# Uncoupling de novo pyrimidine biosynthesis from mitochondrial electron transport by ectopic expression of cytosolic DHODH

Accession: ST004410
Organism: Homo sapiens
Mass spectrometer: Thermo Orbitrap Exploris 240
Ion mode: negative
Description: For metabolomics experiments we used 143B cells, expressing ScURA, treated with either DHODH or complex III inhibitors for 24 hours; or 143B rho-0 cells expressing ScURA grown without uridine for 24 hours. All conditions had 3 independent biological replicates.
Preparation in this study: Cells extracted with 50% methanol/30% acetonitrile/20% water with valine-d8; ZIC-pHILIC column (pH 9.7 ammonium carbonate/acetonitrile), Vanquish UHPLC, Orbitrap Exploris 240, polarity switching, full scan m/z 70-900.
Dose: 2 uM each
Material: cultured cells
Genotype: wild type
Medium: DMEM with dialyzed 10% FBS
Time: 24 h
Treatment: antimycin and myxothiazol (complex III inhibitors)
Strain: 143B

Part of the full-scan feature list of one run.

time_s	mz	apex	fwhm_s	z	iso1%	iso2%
922	156.946	7.3e5	7	-	-	-
922	446.845	3.7e5	24	-	-	-
922	640.779	3.3e5	23	-	-	-
922	87.045	1.8e5	13	-	-	-
922	552.809	1.6e5	15	-	-	-
922	143.071	1.6e5	14	-	-	-
922	505.813	1.4e5	6	-	-	-
923	480.814	2.2e5	28	-	-	-
923	297.243	1.9e5	47	-	-	-
923	90.971	1.5e5	7	-	-	-
923	639.760	1.6e5	7	-	-	-
923	786.696	1.2e5	10	-	-	-
923	787.376	1.1e5	9	3	100	-
924	373.866	4.4e5	22	-	-	-
924	601.769	2.8e5	19	-	-	-
924	536.813	2.7e5	38	-	-	-
924	638.777	1.8e5	6	-	-	-
924	656.753	1.1e5	6	-	-	-
926	60.987	5.3e5	10	-	-	-
926	434.836	4.9e5	15	-	-	-
926	674.748	2.0e5	25	-	-	-
926	60.968	1.5e5	23	-	-	-
926	87.009	1.5e5	22	-	-	-
927	116.929	1.2e6	5	-	-	-
927	96.970	7.7e5	9	-	-	-
927	115.040	2.3e5	15	-	-	-
927	629.753	2.0e5	10	-	-	-
927	558.795	2.0e5	30	-	-	-
927	255.237	1.8e5	9	-	-	-
927	566.782	1.7e5	9	-	-	-
928	226.863	3.9e5	42	-	-	-
928	658.751	2.4e5	32	-	-	-
928	237.134	2.0e5	37	-	-	-
928	715.721	1.6e5	13	-	-	-
928	488.800	1.5e5	19	-	-	-
928	366.862	1.3e5	6	-	-	-
928	89.043	1.1e5	21	-	-	-
929	470.841	3.8e5	32	-	-	-
929	78.959	3.3e5	23	-	-	-
929	281.249	2.0e5	52	-	-	-
929	419.844	1.7e5	10	-	-	-
929	94.993	1.4e5	11	-	-	-
930	156.946	7.6e5	9	-	-	-
930	454.832	4.3e5	7	-	-	-
930	462.819	3.8e5	5	-	-	-
931	680.733	2.2e5	25	-	-	-
931	654.752	2.1e5	12	-	-	-
931	470.806	1.8e5	8	-	-	-
932	401.850	4.9e5	34	-	-	-
932	199.170	3.2e5	45	-	-	-
932	342.895	2.6e5	31	-	-	-
932	260.880	2.2e5	23	-	-	-
933	442.823	3.7e5	12	-	-	-
933	460.817	2.8e5	19	-	-	-
933	533.796	1.8e5	19	-	-	-
933	450.810	1.7e5	22	-	-	-
933	472.827	1.6e5	17	-	-	-
933	404.869	1.5e5	16	-	-	-
933	176.961	1.5e5	9	-	-	-
933	131.071	1.2e5	16	-	-	-
934	140.978	5.0e5	12	-	-	-
934	194.906	3.8e5	6	-	-	-
934	326.851	2.6e5	28	-	-	-
934	689.739	2.1e5	6	-	-	-
934	348.868	1.8e5	8	-	-	-
934	185.118	1.3e5	8	-	-	-
935	503.792	2.1e5	20	-	-	-
935	609.756	1.5e5	12	-	-	-
935	102.056	1.3e5	11	-	-	-
936	430.848	3.5e5	37	-	-	-
936	500.822	1.4e5	14	-	-	-
937	574.769	3.2e5	9	-	-	-
937	552.787	2.8e5	23	-	-	-
937	435.818	2.4e5	10	-	-	-
937	128.997	1.6e5	13	-	-	-
937	578.772	1.5e5	29	-	-	-
937	91.040	1.2e5	5	-	-	-
937	284.898	1.0e5	7	-	-	-
938	446.822	3.4e5	29	-	-	-
938	452.830	2.0e5	14	-	-	-
938	94.993	1.2e5	5	-	-	-
939	389.840	2.1e5	16	-	-	-
939	252.905	1.2e5	9	-	-	-
939	235.121	1.2e5	9	-	-	-
940	61.000	5.7e5	9	-	-	-
940	60.986	4.9e5	5	-	-	-
940	166.957	3.3e5	7	-	-	-
940	381.853	3.1e5	26	-	-	-
940	409.837	3.0e5	20	-	-	-
940	85.029	2.4e5	13	-	-	-
940	166.994	8.4e4	7	-	-	-
941	340.858	2.8e5	33	-	-	-
941	627.751	1.8e5	5	-	-	-
942	486.815	3.9e5	13	-	-	-
942	415.822	2.0e5	15	-	-	-
942	185.155	1.7e5	6	-	-	-
942	102.056	1.4e5	14	-	-	-
942	117.019	1.8e5	13	-	-	-
942	358.868	1.6e5	9	-	-	-
943	60.987	6.0e5	4	-	-	-
943	61.000	5.3e5	4	-	-	-
943	364.877	4.7e5	35	-	-	-
943	157.123	2.3e5	34	-	-	-
943	476.791	1.4e5	9	-	-	-
944	106.041	4.8e5	8	-	-	-
944	82.030	1.9e5	17	-	-	-
944	314.879	1.5e5	15	-	-	-
945	156.946	1.1e6	21	-	-	-
945	78.959	4.2e5	13	-	-	-
945	354.853	1.8e5	7	-	-	-
945	470.806	1.3e5	7	-	-	-
946	61.000	5.6e5	5	-	-	-
946	407.835	2.9e5	29	-	-	-
946	431.831	1.7e5	6	-	-	-
946	544.812	1.6e5	12	-	-	-
946	234.936	1.1e5	13	-	-	-
947	162.960	7.9e5	11	-	-	-
947	380.850	4.0e5	22	-	-	-
947	60.968	1.2e5	7	-	-	-
948	60.986	4.1e5	12	-	-	-
948	582.768	2.1e5	20	-	-	-
948	427.831	1.4e5	10	-	-	-
949	252.905	1.6e5	27	-	-	-
949	494.814	1.5e5	14	-	-	-
950	257.240	2.9e5	14	-	-	-
950	199.134	1.4e5	15	-	-	-
951	196.939	1.9e6	31	-	-	-
951	83.025	4.4e5	9	-	-	-
951	94.993	1.6e5	31	-	-	-
952	274.887	4.1e5	35	-	-	-
952	134.047	8.0e4	7	-	-	-
953	298.905	2.6e5	29	-	-	-
953	199.000	1.6e5	9	-	-	-
953	560.786	1.6e5	4	-	-	-
953	502.789	1.5e5	15	-	-	-
953	568.761	1.3e5	20	-	-	-
954	324.885	3.2e5	27	-	-	-
954	281.249	2.0e5	19	-	-	-
954	269.249	1.3e5	9	-	-	-
955	281.161	1.4e5	18	-	-	-
958	234.894	2.2e5	44	-	-	-
958	652.768	2.0e5	18	-	-	-
958	163.062	2.7e5	21	-	-	-
958	71.014	1.4e5	6	-	-	-
959	432.840	3.5e5	17	-	-	-
959	478.840	2.4e5	35	-	-	-
959	94.990	2.0e5	38	-	-	-
960	89.024	4.5e5	30	-	-	-
960	143.071	1.4e5	20	-	-	-
961	80.965	4.1e5	9	-	-	-
961	162.960	3.4e5	8	-	-	-
961	299.026	1.4e5	6	-	-	-
962	61.000	5.6e5	6	-	-	-
962	60.979	1.4e5	6	-	-	-
963	438.848	4.2e5	16	-	-	-
963	608.805	1.7e5	9	-	-	-
963	630.786	1.5e5	18	-	-	-
963	256.918	1.0e5	13	-	-	-
964	106.041	3.9e5	7	-	-	-
964	454.822	3.4e5	19	-	-	-
964	614.812	3.2e5	9	-	-	-
964	109.041	1.7e5	7	-	-	-
964	82.030	1.2e5	8	-	-	-
965	636.794	2.1e5	24	-	-	-
966	60.986	5.4e5	5	-	-	-
966	410.858	2.5e5	43	-	-	-
966	68.014	1.7e5	7	-	-	-
966	185.155	1.2e5	15	-	-	-
971	276.911	1.3e5	25	-	-	-
973	586.822	1.4e5	21	-	-	-
974	60.999	5.2e5	5	-	-	-
974	432.831	1.3e5	7	-	-	-
974	86.025	2.0e5	7	-	-	-
974	199.134	1.4e5	14	-	-	-
975	106.041	3.2e5	7	-	-	-
975	109.041	2.4e5	7	-	-	-
975	293.176	1.4e5	23	-	-	-
976	196.939	1.8e6	24	-	-	-
976	372.889	1.8e5	11	-	-	-
977	416.866	7.3e5	41	-	-	-
977	592.830	4.1e5	18	-	-	-
977	115.040	2.7e5	11	-	-	-
977	454.822	1.3e5	8	-	-	-
978	60.999	6.2e5	4	-	-	-
978	60.986	5.8e5	8	-	-	-
978	87.009	2.4e5	12	-	-	-
978	254.929	1.7e5	39	-	-	-
978	166.994	1.6e5	12	-	-	-
978	61.005	1.4e5	5	-	-	-
978	71.014	1.1e5	8	-	-	-
979	234.936	2.5e5	25	-	-	-
979	157.123	2.5e5	26	-	-	-
979	241.217	2.4e5	124	-	-	-
979	270.906	1.3e5	5	-	-	-
981	297.243	1.7e5	23	-	-	-
981	652.767	1.5e5	10	-	-	-
982	216.925	2.5e5	18	-	-	-
982	85.029	1.8e5	33	-	-	-
982	248.887	1.4e5	25	-	-	-
983	388.876	2.2e5	20	-	-	-
984	184.961	1.9e5	30	-	-	-
984	88.040	1.2e5	18	-	-	-
985	98.967	2.3e5	20	-	-	-
985	238.128	9.3e4	9	-	-	-
986	83.025	8.6e5	7	-	-	-
986	60.999	6.0e5	4	-	-	-
986	98.025	4.2e5	6	-	-	-
986	157.087	1.4e5	15	-	-	-
988	394.884	9.4e5	61	-	-	-
988	255.237	1.9e5	8	-	-	-
988	143.071	1.3e5	8	-	-	-
988	156.943	1.2e5	14	-	-	-
988	60.974	1.1e5	11	-	-	-
988	61.010	1.2e5	11	-	-	-
989	248.887	1.9e5	17	-	-	-
989	128.997	1.4e5	5	-	-	-
989	89.043	1.4e5	9	-	-	-
991	396.860	2.1e5	8	-	-	-
992	214.937	5.5e5	66	-	-	-
992	614.812	2.4e5	28	-	-	-
993	548.854	1.4e5	35	-	-	-
993	165.041	1.1e5	13	-	-	-
994	185.118	1.8e5	22	-	-	-
994	194.906	1.1e5	9	-	-	-
995	156.946	1.5e6	51	-	-	-
995	226.864	3.7e5	14	-	-	-
995	176.961	2.7e5	73	-	-	-
995	61.005	2.5e5	9	-	-	-
995	768.794	2.4e5	35	-	-	-
998	191.020	3.4e5	12	-	-	-
999	87.045	1.9e5	78	-	-	-
999	84.009	1.9e5	15	-	-	-
999	82.030	1.9e5	14	-	-	-
999	570.835	1.5e5	42	-	-	-
1000	548.866	1.0e6	59	-	-	-
1000	746.812	2.6e5	30	-	-	-
1000	297.243	1.8e5	11	-	-	-
1000	438.848	1.4e5	7	-	-	-
1001	129.056	2.1e5	59	-	-	-
1002	226.862	4.4e5	31	-	-	-
1002	78.959	4.2e5	15	-	-	-
1002	407.837	1.3e5	11	-	-	-
1002	61.011	1.3e5	12	-	-	-
1003	83.025	4.5e5	18	-	-	-
1003	175.960	2.6e5	7	-	-	-
1003	117.019	2.5e5	50	-	-	-
1004	724.830	2.7e5	37	-	-	-
1004	254.929	1.9e5	6	-	-	-
1004	388.867	1.9e5	23	-	-	-
1004	526.884	6.5e5	41	-	-	-
1004	269.248	1.6e5	9	-	-	-
1005	131.071	1.3e5	11	-	-	-
1006	372.902	1.3e6	79	-	-	-
1007	156.946	1.4e6	34	-	-	-
1008	249.885	2.7e5	16	-	-	-
1008	230.914	2.6e5	10	-	-	-
1008	394.871	2.4e5	67	-	-	-
1009	274.882	5.7e5	24	-	-	-
1009	60.986	4.7e5	8	-	-	-
1009	410.857	1.9e5	13	-	-	-
1009	128.997	1.6e5	11	-	-	-
1009	592.817	1.6e5	12	-	-	-
1009	428.821	1.4e5	5	-	-	-
1010	272.924	1.9e5	17	-	-	-
1011	60.991	1.4e6	4	-	-	-
1011	256.918	1.6e5	8	-	-	-
1012	438.848	2.0e5	13	-	-	-
1012	351.923	1.5e5	7	-	-	-
1012	276.911	1.3e5	12	-	-	-
1014	184.961	2.0e5	8	-	-	-
1014	122.968	1.4e5	5	-	-	-
1014	388.875	1.0e5	6	-	-	-
1016	248.887	1.7e5	23	-	-	-
1016	416.853	1.4e5	7	-	-	-
1017	216.925	2.3e5	20	-	-	-
1017	136.052	1.6e5	8	-	-	-
1017	256.918	1.6e5	11	-	-	-
1017	199.000	1.6e5	8	-	-	-
1018	196.938	2.0e6	18	-	-	-
1018	109.041	4.2e5	13	-	-	-
1018	106.041	3.3e5	13	-	-	-
1018	374.878	2.3e5	31	-	-	-
1019	570.848	6.3e5	15	-	-	-
1020	94.993	2.2e5	37	-	-	-
1020	281.160	1.7e5	22	-	-	-
1021	78.959	2.7e5	19	-	-	-
1021	101.024	2.5e5	36	-	-	-
1022	234.923	2.5e5	33	-	-	-
1023	157.087	1.6e5	10	-	-	-
1023	396.860	1.5e5	6	-	-	-
1025	143.071	9.6e4	7	-	-	-
1025	143.108	8.7e4	7	-	-	-
1026	82.030	1.9e5	7	-	-	-
1027	216.925	1.6e5	19	-	-	-
1027	416.853	8.3e4	7	-	-	-
1028	61.000	5.1e5	4	-	-	-
1028	131.071	1.2e5	15	-	-	-
1030	372.889	3.1e5	14	-	-	-
1031	90.971	2.4e5	19	-	-	-
1031	255.237	1.8e5	6	-	-	-
1031	270.907	1.4e5	19	-	-	-
1031	156.943	1.3e5	8	-	-	-
1032	196.939	2.0e6	20	-	-	-
1032	60.009	1.6e6	143	-	-	-
1032	410.849	2.2e5	13	-	-	-
1032	249.885	1.9e5	6	-	-	-
1033	93.001	1.2e5	6	-	-	-
1033	157.087	1.1e5	12	-	-	-
1034	166.054	4.4e5	28	-	-	-
1034	269.248	1.9e5	11	-	-	-
1034	83.025	1.4e6	4	-	-	-
1034	106.041	1.0e6	5	-	-	-
1034	109.041	8.6e5	5	-	-	-
1034	74.025	2.3e5	78	-	-	-
1035	248.887	1.5e5	11	-	-	-
1036	82.030	2.7e5	9	-	-	-
1036	256.918	1.3e5	17	-	-	-
1036	276.911	1.1e5	7	-	-	-
1037	89.043	1.7e5	8	-	-	-
1038	184.961	1.7e5	13	-	-	-
1038	128.997	1.3e5	10	-	-	-
1039	281.248	2.6e5	17	-	-	-
1039	281.160	1.8e5	7	-	-	-
1040	237.134	2.5e5	28	-	-	-
1041	98.967	2.0e5	28	-	-	-
1041	165.041	2.0e5	14	-	-	-
1041	146.025	1.3e5	9	-	-	-
1042	191.020	1.9e5	7	-	-	-
1042	102.056	1.5e5	6	-	-	-
1042	388.867	1.4e5	4	-	-	-
1043	226.861	4.1e5	17	-	-	-
1044	61.012	1.5e5	7	-	-	-
1046	61.000	6.5e5	10	-	-	-
1046	255.237	1.9e5	10	-	-	-
1047	438.848	2.6e5	15	-	-	-
1047	115.076	9.5e4	7	-	-	-
1048	60.986	5.7e5	5	-	-	-
1048	78.959	2.6e5	21	-	-	-
1048	94.993	2.3e5	18	-	-	-
1048	342.894	1.4e5	5	-	-	-
1049	60.009	1.0e6	21	-	-	-
1049	185.155	1.3e5	24	-	-	-
1050	194.906	7.5e5	6	-	-	-
1050	98.025	4.0e5	69	-	-	-
1050	162.960	2.9e5	18	-	-	-
1051	156.946	7.6e5	15	-	-	-
1052	221.155	2.7e5	13	-	-	-
1052	237.134	1.5e5	7	-	-	-
1053	226.863	4.7e5	37	-	-	-
1053	235.121	4.6e5	29	-	-	-
1053	96.009	1.5e5	7	-	-	-
1053	60.969	1.3e5	11	-	-	-
1053	285.271	1.2e5	8	-	-	-
1054	60.986	5.0e5	8	-	-	-
1054	281.161	1.3e5	11	-	-	-
1055	61.000	6.5e5	8	-	-	-
1055	297.243	1.9e5	28	-	-	-
1056	85.029	1.4e5	7	-	-	-
1057	60.999	5.6e5	5	-	-	-
1057	218.920	2.9e5	18	-	-	-
1058	60.986	6.5e5	5	-	-	-
1058	614.813	1.6e5	7	-	-	-
1059	258.913	5.1e5	59	-	-	-
1060	143.071	1.1e5	14	-	-	-
1061	194.906	5.6e5	6	-	-	-
1062	156.946	5.0e5	13	-	-	-
1062	269.212	3.9e5	49	-	-	-
1062	276.911	1.4e5	8	-	-	-
1063	196.939	1.6e6	8	-	-	-
1064	60.996	6.3e5	4	-	-	-
1064	157.123	2.4e5	38	-	-	-
1064	60.968	1.8e5	16	-	-	-
1064	82.030	1.5e5	5	-	-	-
1064	94.993	2.0e5	8	-	-	-
1064	221.155	1.9e5	16	-	-	-
1067	257.240	2.8e5	28	-	-	-
1067	255.237	2.2e5	14	-	-	-
1069	129.056	2.2e5	41	-	-	-
1069	84.009	1.9e5	29	-	-	-
1069	241.217	1.7e5	15	-	-	-
1070	157.087	1.6e5	8	-	-	-
1073	226.863	5.0e5	32	-	-	-
1073	78.959	1.3e5	8	-	-	-
1074	89.043	2.0e5	10	-	-	-
1076	184.961	2.0e5	26	-	-	-
1076	117.019	1.9e5	11	-	-	-
1077	85.029	2.8e5	8	-	-	-
1077	87.045	1.8e5	22	-	-	-
1077	298.906	1.4e5	6	-	-	-
1077	224.916	1.3e5	7	-	-	-
1078	156.946	3.2e5	15	-	-	-
1080	196.939	1.2e6	23	-	-	-
1080	80.965	3.4e5	31	-	-	-
1081	205.160	6.3e5	12	-	-	-
1081	128.997	2.4e5	14	-	-	-
1082	221.155	1.9e5	20	-	-	-
1082	185.155	1.4e5	7	-	-	-
1083	84.009	2.5e5	13	-	-	-
1083	430.992	1.6e5	5	-	-	-
1083	131.071	1.5e5	21	-	-	-
